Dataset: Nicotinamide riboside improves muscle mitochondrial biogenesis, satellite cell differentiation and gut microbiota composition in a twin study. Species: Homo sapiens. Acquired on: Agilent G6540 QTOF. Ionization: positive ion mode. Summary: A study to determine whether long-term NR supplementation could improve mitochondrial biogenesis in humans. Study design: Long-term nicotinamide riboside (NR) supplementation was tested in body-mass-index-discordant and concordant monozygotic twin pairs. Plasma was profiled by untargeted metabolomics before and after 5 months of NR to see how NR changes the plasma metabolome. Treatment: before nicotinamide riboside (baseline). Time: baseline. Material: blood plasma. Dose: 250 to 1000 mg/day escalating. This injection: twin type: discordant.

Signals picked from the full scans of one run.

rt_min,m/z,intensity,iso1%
5.01,482.405,2.4e3,-
5.01,394.353,2.1e3,-
5.01,338.342,1.6e3,-
5.01,468.389,1.4e3,-
5.01,142.097,6.1e2,-
5.01,174.124,5.6e2,-
5.01,378.325,5.1e2,-
5.02,370.955,6.9e2,-
5.02,658.511,6.4e2,-
5.02,435.324,4.9e2,-
5.02,585.475,4.1e2,-
5.03,169.097,5.4e2,-
5.03,65.019,4.1e2,-
5.03,438.941,4.1e2,-
5.04,280.987,2.3e3,-
5.04,234.981,1.1e3,-
5.04,270.959,1.1e3,-
5.04,492.978,7.1e2,-
5.04,840.985,6.7e2,-
5.05,259.005,2.2e3,-
5.05,178.086,1.4e3,-
5.05,212.146,8.3e2,-
5.05,382.381,8.0e2,41
5.05,460.967,7.9e2,-
5.05,339.346,7.6e2,-
5.05,538.983,7.1e2,-
5.05,584.472,6.5e2,-
5.05,215.137,6.1e2,-
5.06,348.974,1.0e3,-
5.06,223.154,6.7e2,-
5.06,162.125,5.4e2,-
5.06,272.234,4.3e2,-
5.06,111.092,4.0e2,-
5.07,193.141,8.1e2,-
5.07,322.286,5.3e2,-
5.08,452.395,1.4e3,39
5.08,216.923,1.3e3,-
5.08,408.368,1.2e3,-
5.08,158.067,7.3e2,-
5.09,439.382,8.1e2,-
5.09,469.394,6.0e2,-
5.09,156.113,5.0e2,-
5.09,196.126,4.2e2,-
5.10,180.049,2.0e3,-
5.10,237.168,6.0e2,-
5.10,242.157,4.5e2,-
5.10,204.056,4.1e2,-
5.11,140.068,2.5e3,-
5.11,228.196,1.1e3,-
5.11,266.172,7.3e2,-
5.11,114.055,6.1e2,-
5.11,237.232,5.3e2,-
5.12,554.267,2.0e3,-
5.12,359.123,1.4e3,-
5.12,55.054,8.1e2,-
5.12,251.185,5.7e2,-
5.12,537.531,5.7e2,-
5.12,281.194,4.9e2,-
5.12,663.447,4.6e2,-
5.12,288.087,4.1e2,-
5.12,156.948,4.1e2,-
5.13,323.218,1.9e3,-
5.13,363.996,1.3e3,-
5.13,556.442,9.1e2,-
5.13,362.927,7.2e2,-
5.13,200.068,6.3e2,-
5.13,125.021,5.9e2,-
5.14,430.162,2.0e3,-
5.14,297.080,1.7e3,-
5.14,228.022,1.3e3,-
5.14,176.129,1.0e3,-
5.14,60.081,9.8e2,-
5.14,217.994,9.7e2,-
5.14,355.036,9.1e2,-
5.14,103.039,8.4e2,-
5.14,501.194,7.5e2,-
5.14,284.911,6.4e2,-
5.14,227.152,5.5e2,-
5.14,685.440,5.3e2,-
5.14,353.965,4.1e2,-
5.14,330.097,4.0e2,-
5.15,154.026,1.9e3,-
5.15,469.394,4.8e2,-
5.15,219.989,4.6e2,-
5.15,243.285,4.0e2,-
5.16,350.327,1.2e3,-
5.16,386.124,8.7e2,-
5.16,222.113,8.1e2,-
5.16,204.134,5.9e2,-
5.16,224.095,5.7e2,-
5.16,142.098,4.4e2,-
5.17,145.985,7.4e2,-
5.17,160.108,7.0e2,-
5.17,227.176,6.9e2,-
5.17,537.537,6.5e2,-
5.17,272.233,5.4e2,-
5.17,425.370,4.1e2,-
5.18,391.284,1.2e3,-
5.18,168.124,1.1e3,-
5.18,136.043,8.9e2,-
5.18,199.127,5.9e2,-
5.18,707.490,5.5e2,62
5.19,241.155,2.0e3,-
5.19,251.183,8.5e2,-
5.19,435.319,5.0e2,-
5.19,409.371,4.6e2,-
5.19,134.966,4.2e2,-
5.19,664.457,4.2e2,-
5.19,311.312,4.0e2,-
5.20,512.415,1.3e3,-
5.21,295.210,7.8e2,-
5.22,130.086,2.5e3,-
5.22,215.139,8.7e2,-
5.22,109.076,4.0e2,-
5.24,266.224,6.0e2,-
5.24,242.225,3.8e2,-
5.25,173.079,1.4e3,-
5.25,111.057,5.2e2,-
5.25,141.066,4.8e2,-
5.25,155.081,4.7e2,-
5.26,221.042,2.0e3,-
5.26,239.150,1.1e3,-
5.26,309.224,4.3e2,-
5.26,336.313,3.9e2,-
5.27,103.955,2.5e3,-
5.27,223.156,7.1e2,-
5.27,142.097,6.3e2,-
5.27,284.912,5.2e2,-
5.27,145.985,4.0e2,-
5.28,80.948,1.7e3,-
5.28,435.324,6.8e2,-
5.28,82.944,5.7e2,-
5.29,140.068,1.5e3,-
5.29,193.142,5.2e2,-
5.30,212.144,9.0e2,-
5.30,209.136,6.4e2,-
5.30,272.233,4.9e2,-
5.31,334.137,6.1e2,-
5.31,145.097,5.1e2,-
5.31,179.127,5.0e2,-
5.33,359.125,1.7e3,-
5.33,413.266,1.7e3,-
5.33,119.049,1.2e3,-
5.33,416.146,1.0e3,-
5.33,376.301,9.5e2,-
5.33,147.045,7.7e2,-
5.33,333.297,4.3e2,-
5.33,362.017,4.2e2,-
5.34,123.044,1.7e3,-
5.34,599.235,8.8e2,47
5.34,79.990,7.5e2,-
5.34,295.213,7.0e2,-
5.34,227.172,6.2e2,-
5.34,541.449,5.4e2,-
5.34,528.197,5.2e2,55
5.34,686.438,5.1e2,-
5.34,432.119,4.9e2,-
5.34,417.152,4.8e2,-
5.34,432.158,4.7e2,-
5.34,670.275,4.1e2,-
5.34,265.116,4.1e2,-
5.34,360.123,4.0e2,-
5.34,572.234,3.8e2,-
5.35,259.052,1.5e3,-
5.35,266.173,1.1e3,-
5.35,502.197,6.7e2,-
5.35,224.095,6.4e2,-
5.36,330.098,8.2e2,-
5.36,146.092,5.6e2,-
5.36,145.076,4.6e2,-
5.36,407.331,4.5e2,-
5.36,394.258,4.0e2,-
5.36,403.151,4.0e2,-
5.37,377.326,6.7e2,-
5.37,336.314,6.1e2,-
5.37,360.127,5.2e2,-
5.37,196.125,5.0e2,-
5.38,309.031,1.7e3,-
5.38,315.039,1.6e3,-
5.38,386.125,1.2e3,-
5.38,276.145,1.1e3,-
5.38,211.069,5.8e2,-
5.38,289.073,4.5e2,-
5.38,89.059,4.2e2,-
5.39,364.341,8.0e2,-
5.39,288.087,6.3e2,-
5.40,222.112,1.5e3,-
5.40,406.330,9.7e2,-
5.40,187.079,5.8e2,-
5.40,316.320,5.5e2,-
5.40,148.096,5.1e2,-
5.40,198.160,4.1e2,-
5.41,145.101,7.1e2,-
5.41,251.183,6.0e2,-
5.41,557.445,5.5e2,-
5.41,351.333,5.4e2,-
5.41,457.161,4.5e2,-
5.41,408.310,4.4e2,-
5.42,143.118,8.0e2,-
5.42,497.422,5.8e2,-
